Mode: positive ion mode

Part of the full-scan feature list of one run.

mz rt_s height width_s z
111.519 330 7.1e0 5 -
115.970 330 1.5e1 4 -
653.178 331 1.4e1 3 -
737.255 331 1.0e1 4 -
681.210 331 8.1e0 6 -
759.220 332 3.1e1 4 -
714.209 332 3.0e1 4 -
790.170 333 1.1e1 3 -
715.202 333 2.7e1 4 -
761.228 333 1.7e1 5 -
557.168 334 3.6e1 3 -
143.962 334 8.2e0 5 -
833.277 334 8.1e0 5 -
595.301 334 3.5e1 5 -
141.958 335 4.0e1 4 -
271.198 335 2.6e1 3 -
823.055 335 6.1e0 4 -
186.961 336 4.3e1 21 -
100.511 337 1.5e1 14 -
468.244 337 1.9e1 3 -
149.951 337 8.2e0 4 -
110.018 338 2.0e1 12 -
111.522 338 8.1e0 5 -
563.290 339 2.4e1 4 -
769.216 339 9.1e0 4 -
766.291 339 2.0e1 4 -
799.190 339 9.1e0 5 -
112.953 339 8.3e0 6 -
114.975 339 7.8e0 3 -
172.003 340 1.5e1 3 -
405.126 341 2.6e1 3 -
741.207 341 2.5e1 5 -
117.934 341 9.1e0 4 -
659.169 341 3.6e1 3 -
405.136 341 2.8e1 5 -
182.997 341 6.1e0 5 -
493.130 342 2.8e1 9 -
110.021 342 1.7e1 10 -
743.236 342 1.1e1 6 -
339.071 342 6.1e0 3 -
